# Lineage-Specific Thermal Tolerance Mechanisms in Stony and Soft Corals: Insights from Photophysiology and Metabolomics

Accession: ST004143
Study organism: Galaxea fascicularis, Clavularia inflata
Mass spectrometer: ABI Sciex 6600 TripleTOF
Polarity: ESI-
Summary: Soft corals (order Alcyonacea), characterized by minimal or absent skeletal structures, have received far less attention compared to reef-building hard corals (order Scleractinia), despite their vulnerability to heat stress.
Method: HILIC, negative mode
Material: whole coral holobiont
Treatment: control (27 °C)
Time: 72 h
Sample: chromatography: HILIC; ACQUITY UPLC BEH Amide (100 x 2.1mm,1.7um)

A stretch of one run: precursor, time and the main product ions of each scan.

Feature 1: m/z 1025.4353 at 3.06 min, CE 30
928.418 2; 953.495 13; 989.469 100

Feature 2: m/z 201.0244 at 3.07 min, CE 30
59.015 100

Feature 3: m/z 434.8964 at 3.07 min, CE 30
59.013 8; 78.963 24; 130.084 12; 196.030 11; 197.043 11; 238.234 13; 255.233 13; 399.257 100; 399.277 11

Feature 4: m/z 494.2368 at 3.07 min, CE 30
196.042 7; 239.237 5; 375.225 4; 434.916 3; 436.284 100

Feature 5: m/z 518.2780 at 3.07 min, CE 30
162.962 3; 196.036 4; 222.003 9; 249.182 3; 278.028 6; 283.260 3; 436.285 100; 466.324 9; 508.350 4; 518.275 76

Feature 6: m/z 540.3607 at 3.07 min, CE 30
466.329 100; 480.307 2

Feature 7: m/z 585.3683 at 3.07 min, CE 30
61.988 19; 283.267 16; 284.269 25; 438.262 41; 464.289 40; 506.328 21; 508.331 11; 509.333 16; 510.336 24; 511.349 100

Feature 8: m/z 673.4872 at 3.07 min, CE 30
140.011 1; 673.493 100

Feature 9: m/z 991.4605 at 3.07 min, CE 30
481.308 1; 496.245 3; 673.495 10; 953.460 5; 953.509 7; 955.446 2; 955.496 34; 991.463 100

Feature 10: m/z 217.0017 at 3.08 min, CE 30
59.015 100; 112.991 3; 156.982 12

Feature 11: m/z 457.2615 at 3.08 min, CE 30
59.013 16; 129.066 8; 130.086 60; 217.003 83; 243.166 44; 413.233 100; 413.283 43; 427.237 80; 427.260 58

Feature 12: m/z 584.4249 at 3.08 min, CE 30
283.263 27; 284.264 14; 285.268 15; 437.268 21; 463.281 6; 508.339 38; 509.343 15; 510.344 100

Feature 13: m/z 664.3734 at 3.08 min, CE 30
59.015 7; 139.983 21; 141.017 100; 154.932 4; 168.914 12; 494.353 20; 506.319 4; 508.327 40; 590.332 69; 664.370 9

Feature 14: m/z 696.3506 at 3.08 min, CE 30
59.017 2; 157.033 3; 172.912 5; 201.027 100; 562.300 43

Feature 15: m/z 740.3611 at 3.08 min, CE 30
217.003 100; 217.025 2; 562.282 4

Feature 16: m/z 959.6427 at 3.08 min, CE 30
436.283 100; 959.653 29

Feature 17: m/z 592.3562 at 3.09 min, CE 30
71.015 6; 224.066 5; 281.246 37; 283.259 24; 409.234 4; 506.320 100; 506.353 12; 508.335 44; 508.355 12; 518.362 7

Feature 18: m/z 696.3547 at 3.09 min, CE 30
201.023 100; 201.080 2; 491.201 3; 517.232 8; 562.294 22; 636.338 5; 660.377 3

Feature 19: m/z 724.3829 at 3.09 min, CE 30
185.009 5; 201.020 100; 229.004 62; 519.257 4; 590.332 47; 590.379 4; 602.349 4; 605.276 4; 642.511 11; 664.350 7

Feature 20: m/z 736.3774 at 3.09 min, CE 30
201.027 55; 213.022 100; 229.008 42; 241.008 18; 545.278 14; 676.269 15; 686.266 23; 736.384 24

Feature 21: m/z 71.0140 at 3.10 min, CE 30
41.007 100; 71.015 22

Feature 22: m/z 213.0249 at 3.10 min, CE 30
59.013 18; 71.014 100; 125.043 3; 134.914 2

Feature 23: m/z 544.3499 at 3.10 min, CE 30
492.340 2; 494.361 100

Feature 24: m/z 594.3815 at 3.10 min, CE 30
283.263 13; 506.328 3; 508.338 51; 520.373 100; 534.243 3

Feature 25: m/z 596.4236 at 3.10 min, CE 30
520.370 2; 522.390 100

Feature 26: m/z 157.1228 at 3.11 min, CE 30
59.013 100

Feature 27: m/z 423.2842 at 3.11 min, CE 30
78.958 100; 96.961 20; 255.225 32

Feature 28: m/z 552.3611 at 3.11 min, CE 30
59.017 4; 71.014 6; 168.048 4; 253.216 54; 466.331 93; 478.293 100; 478.328 7; 492.323 5; 492.342 8; 494.353 8

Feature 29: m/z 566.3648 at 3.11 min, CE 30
255.231 12; 480.306 30; 492.345 100

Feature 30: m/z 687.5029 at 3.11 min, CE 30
140.009 2; 255.237 2; 480.317 4; 492.337 6; 492.355 8; 576.352 1; 577.360 2; 687.505 100

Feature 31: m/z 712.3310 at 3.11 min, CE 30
59.018 2; 173.015 3; 201.022 4; 202.029 4; 203.022 11; 217.001 100; 533.284 4; 578.357 5; 687.492 2

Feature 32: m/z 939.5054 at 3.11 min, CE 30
615.308 7; 641.310 7; 667.332 4; 773.428 3; 863.456 8; 881.468 89; 903.483 8; 918.571 2; 921.498 100; 939.516 64

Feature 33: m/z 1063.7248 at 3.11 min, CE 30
480.304 24; 494.355 17; 554.344 100; 554.396 2; 568.396 63; 921.491 4; 989.697 14; 989.740 5; 1063.725 13

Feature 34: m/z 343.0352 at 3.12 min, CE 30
59.014 29; 157.037 13; 201.022 100; 283.256 10

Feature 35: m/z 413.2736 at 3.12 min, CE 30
59.019 21; 116.069 36; 130.085 100; 173.085 44; 369.289 91

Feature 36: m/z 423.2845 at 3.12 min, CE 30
78.959 93; 255.229 10; 423.287 100

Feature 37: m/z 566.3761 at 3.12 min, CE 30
255.234 2; 480.309 6; 492.347 100

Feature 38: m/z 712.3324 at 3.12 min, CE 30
201.026 4; 203.022 13; 217.002 100; 255.239 2; 480.302 2; 492.330 4; 492.352 8; 578.358 9; 638.364 2

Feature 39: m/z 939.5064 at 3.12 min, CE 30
615.301 4; 641.322 4; 667.326 2; 757.394 2; 863.459 3; 881.463 60; 903.484 8; 903.513 5; 921.503 100; 939.506 50

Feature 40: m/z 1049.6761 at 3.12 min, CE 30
466.332 4; 480.307 38; 494.358 6; 540.362 8; 554.347 100; 568.399 18; 975.652 6; 975.714 2; 1049.690 11

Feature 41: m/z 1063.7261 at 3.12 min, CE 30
480.307 29; 494.364 16; 554.344 100; 568.396 69; 989.686 8; 989.720 4; 1063.735 7

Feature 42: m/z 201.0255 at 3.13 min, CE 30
59.014 100

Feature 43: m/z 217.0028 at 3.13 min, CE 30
59.014 100; 156.980 13

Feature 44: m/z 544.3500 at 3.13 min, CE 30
492.338 2; 494.362 100

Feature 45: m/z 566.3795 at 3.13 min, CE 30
492.347 100

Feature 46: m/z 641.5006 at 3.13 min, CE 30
124.018 1; 492.344 1; 641.506 100

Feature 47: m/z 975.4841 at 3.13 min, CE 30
466.324 2; 480.308 14; 673.500 3; 881.474 2; 921.508 2; 939.518 3; 975.494 100

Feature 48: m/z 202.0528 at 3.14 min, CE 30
57.976 2; 59.015 100; 60.017 4; 108.052 2

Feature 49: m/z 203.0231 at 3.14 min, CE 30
59.014 100; 61.018 3

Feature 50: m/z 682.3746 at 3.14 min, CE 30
201.025 100; 255.230 17; 480.307 80; 503.257 6; 548.313 14; 548.379 2

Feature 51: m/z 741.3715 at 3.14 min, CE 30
138.055 5; 142.033 6; 168.069 27; 202.054 28; 246.044 28; 480.312 100; 741.374 23

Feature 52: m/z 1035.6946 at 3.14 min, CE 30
466.329 17; 480.310 28; 540.361 55; 554.345 100; 961.660 7; 1035.686 10

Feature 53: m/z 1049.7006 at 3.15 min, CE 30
466.327 12; 480.306 35; 494.356 10; 494.370 5; 540.361 52; 554.345 100; 568.394 71; 975.630 4; 975.712 5; 1049.712 15

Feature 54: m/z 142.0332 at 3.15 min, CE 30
57.975 66; 59.015 100; 60.016 67

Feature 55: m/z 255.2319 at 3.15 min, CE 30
61.986 62; 255.232 100

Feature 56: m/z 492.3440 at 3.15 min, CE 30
78.960 1; 140.012 1; 168.039 1; 295.267 1; 403.256 2; 421.269 1; 423.280 1; 431.297 2; 490.790 2; 492.340 100

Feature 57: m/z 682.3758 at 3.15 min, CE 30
201.024 94; 466.329 100; 548.318 17

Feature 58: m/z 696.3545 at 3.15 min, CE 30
201.024 100; 562.286 4; 562.320 6

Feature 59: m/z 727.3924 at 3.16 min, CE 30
142.030 4; 142.042 6; 168.065 75; 202.053 59; 217.002 17; 246.044 58; 466.327 100; 466.369 9; 480.304 26; 727.397 22

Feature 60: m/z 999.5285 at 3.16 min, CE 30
518.328 3; 615.302 2; 881.462 24; 903.486 6; 921.501 61; 939.511 100

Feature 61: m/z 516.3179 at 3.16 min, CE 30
283.266 3; 466.329 100

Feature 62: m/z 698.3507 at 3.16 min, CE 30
217.003 100; 494.355 12; 564.282 3

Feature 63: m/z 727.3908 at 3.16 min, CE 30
138.053 9; 142.035 8; 168.067 47; 202.054 48; 217.005 11; 246.044 50; 283.262 2; 466.328 100; 480.313 13; 727.401 22

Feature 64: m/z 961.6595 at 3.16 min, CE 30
466.331 6; 480.310 100; 961.669 13

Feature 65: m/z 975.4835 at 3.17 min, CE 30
466.332 1; 480.310 2; 881.466 2; 921.491 2; 939.494 3; 939.537 1; 975.491 100

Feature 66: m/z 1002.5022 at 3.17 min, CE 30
61.988 8; 884.460 1; 924.513 2; 939.503 1; 942.516 2; 942.548 1; 975.502 7; 999.343 1; 1002.511 100

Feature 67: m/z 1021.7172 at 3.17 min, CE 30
466.329 38; 540.366 100; 947.684 3; 1021.725 4

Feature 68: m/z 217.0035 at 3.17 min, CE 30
59.015 100; 112.992 3; 156.983 10

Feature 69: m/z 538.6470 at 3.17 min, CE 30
464.312 100; 465.308 5; 466.337 4; 475.272 3; 480.303 4

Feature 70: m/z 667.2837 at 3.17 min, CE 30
587.279 100; 631.310 22

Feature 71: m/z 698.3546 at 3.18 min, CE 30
217.001 100

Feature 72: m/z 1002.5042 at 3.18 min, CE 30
61.988 6; 884.461 1; 906.516 1; 924.515 1; 940.509 1; 941.529 1; 942.526 2; 999.311 1; 1002.511 100

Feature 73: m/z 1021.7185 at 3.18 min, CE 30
466.328 35; 540.364 100; 947.675 4

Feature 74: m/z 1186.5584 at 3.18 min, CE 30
246.044 1; 466.316 4; 466.335 1; 540.371 12; 845.457 2; 921.496 2; 939.472 3; 939.510 3; 1021.722 3; 1186.566 100

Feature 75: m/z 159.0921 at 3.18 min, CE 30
59.016 100

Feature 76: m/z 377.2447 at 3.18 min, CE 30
59.013 2; 78.960 10; 377.241 100

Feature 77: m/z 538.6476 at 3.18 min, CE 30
281.240 5; 464.311 100; 465.321 2

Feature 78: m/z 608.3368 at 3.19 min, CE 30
548.318 100

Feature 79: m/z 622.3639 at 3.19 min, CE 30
59.015 5; 141.016 100; 466.327 8; 503.253 4; 548.319 48; 562.284 14; 562.360 3; 622.370 3

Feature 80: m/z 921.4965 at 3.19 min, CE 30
119.032 1; 425.288 1; 439.302 1; 440.292 1; 615.292 5; 875.486 4; 885.466 3; 885.481 2; 903.483 58; 921.496 100

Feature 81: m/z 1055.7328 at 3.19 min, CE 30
863.452 1; 881.472 5; 903.498 1; 921.496 5; 921.556 1; 939.491 1; 939.517 1; 1019.759 5; 1055.738 100

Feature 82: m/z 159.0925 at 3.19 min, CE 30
59.016 100; 59.026 32; 69.034 46; 97.032 81; 99.929 41; 123.906 92

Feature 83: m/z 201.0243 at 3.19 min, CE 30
59.014 100

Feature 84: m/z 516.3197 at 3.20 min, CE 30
466.330 100

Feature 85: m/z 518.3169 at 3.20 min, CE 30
377.245 3; 466.330 100; 468.337 13

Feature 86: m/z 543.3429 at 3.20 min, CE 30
61.989 17; 125.000 5; 395.250 8; 396.257 27; 422.273 28; 466.320 5; 467.326 14; 468.333 18; 469.337 100; 481.351 31

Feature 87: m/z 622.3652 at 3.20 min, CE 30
59.014 7; 141.017 100; 466.323 10; 469.333 5; 477.239 2; 503.256 10; 548.300 7; 548.320 30; 562.283 9; 562.317 5

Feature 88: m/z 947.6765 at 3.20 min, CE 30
466.330 100; 947.683 32

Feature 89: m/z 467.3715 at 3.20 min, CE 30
78.960 25; 140.012 42; 406.282 100; 465.855 13

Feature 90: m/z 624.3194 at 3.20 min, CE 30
143.073 5; 178.941 4; 237.979 5; 466.321 16; 466.353 2; 467.342 27; 477.256 5; 477.273 3; 550.331 9; 564.298 100

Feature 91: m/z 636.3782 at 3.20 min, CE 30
218.104 12; 325.219 7; 343.224 63; 466.334 100; 562.296 10; 562.315 48; 562.344 93; 564.297 14; 576.252 10; 576.277 15

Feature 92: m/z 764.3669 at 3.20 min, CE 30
201.027 22; 283.016 4; 283.031 14; 377.244 19; 392.053 2; 519.247 5; 630.314 11; 690.307 24; 690.338 100; 690.419 18

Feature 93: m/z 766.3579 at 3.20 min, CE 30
203.021 31; 285.023 9; 285.083 18; 632.317 48; 692.328 36; 692.361 100; 706.304 22; 706.329 14

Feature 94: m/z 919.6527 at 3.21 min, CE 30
438.302 100; 466.332 2

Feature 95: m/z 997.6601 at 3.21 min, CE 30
438.296 31; 466.327 61; 516.300 28; 516.324 100

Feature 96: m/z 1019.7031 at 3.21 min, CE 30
464.303 23; 464.311 28; 466.326 23; 538.347 100; 540.353 67; 540.373 36

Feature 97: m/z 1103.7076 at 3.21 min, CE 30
141.018 11; 548.310 14; 622.303 35; 622.348 26; 622.374 31; 983.633 18; 984.621 14; 1019.773 24; 1043.630 14; 1043.696 100

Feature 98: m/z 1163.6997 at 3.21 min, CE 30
201.027 9; 622.358 17; 682.383 20; 984.597 15; 1000.530 8; 1043.640 15; 1043.688 100; 1103.643 10; 1103.698 65; 1103.738 36

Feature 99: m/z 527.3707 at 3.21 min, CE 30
227.203 29; 228.210 28; 452.280 29; 452.312 30; 453.269 16; 453.289 26; 453.318 81; 464.320 26; 466.333 100; 467.327 75

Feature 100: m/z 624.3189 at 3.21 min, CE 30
143.075 3; 178.942 3; 237.982 4; 466.326 5; 466.340 2; 550.300 3; 562.505 2; 564.296 100

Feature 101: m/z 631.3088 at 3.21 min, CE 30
261.090 13; 549.300 5; 564.272 3; 564.283 23; 564.316 7; 569.265 10; 587.278 100; 587.306 8; 595.355 3; 631.308 17

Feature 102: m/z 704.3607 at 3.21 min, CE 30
201.026 28; 548.318 100; 561.240 60; 562.285 54; 622.278 13; 630.310 50

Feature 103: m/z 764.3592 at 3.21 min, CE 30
201.031 23; 283.020 22; 377.251 18; 519.239 15; 630.302 10; 690.287 7; 690.324 100; 690.349 30; 704.294 14; 728.287 18

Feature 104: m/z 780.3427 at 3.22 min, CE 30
216.999 16; 298.998 8; 535.232 35; 535.263 3; 706.304 100; 720.263 6

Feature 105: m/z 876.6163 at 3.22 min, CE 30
395.250 100; 395.264 55; 816.330 26

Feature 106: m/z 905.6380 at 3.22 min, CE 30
438.299 81; 466.326 100; 466.344 38; 905.632 16

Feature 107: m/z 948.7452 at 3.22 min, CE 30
466.328 100; 466.373 2; 467.331 95

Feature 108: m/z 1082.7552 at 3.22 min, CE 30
466.333 8; 948.666 4; 1022.499 4; 1082.754 100

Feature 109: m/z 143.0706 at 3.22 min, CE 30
71.016 100

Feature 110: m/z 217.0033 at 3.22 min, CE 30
59.014 100; 112.991 3; 156.982 15

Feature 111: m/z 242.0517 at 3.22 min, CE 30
61.989 100

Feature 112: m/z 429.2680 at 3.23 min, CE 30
59.012 20; 116.071 24; 129.103 12; 130.085 4; 168.062 19; 385.246 100; 399.232 7; 399.267 33

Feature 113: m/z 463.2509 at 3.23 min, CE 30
164.072 16; 360.925 40; 375.231 16; 402.267 34; 419.227 61; 433.249 13; 463.248 100

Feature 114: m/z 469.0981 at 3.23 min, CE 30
145.012 23; 217.049 9; 228.099 16; 231.030 39; 245.040 13; 263.059 15; 309.095 16; 406.140 9; 406.164 23; 433.244 100

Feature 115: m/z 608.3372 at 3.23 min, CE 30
222.006 2; 548.318 100

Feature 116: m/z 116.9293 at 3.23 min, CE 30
59.016 7; 99.927 100; 116.933 15

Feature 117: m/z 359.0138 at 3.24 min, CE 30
59.014 26; 61.989 3; 156.982 6; 157.030 6; 173.013 33; 201.024 23; 217.003 100

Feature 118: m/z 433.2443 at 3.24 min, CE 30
116.070 13; 228.103 14; 372.955 6; 433.242 100
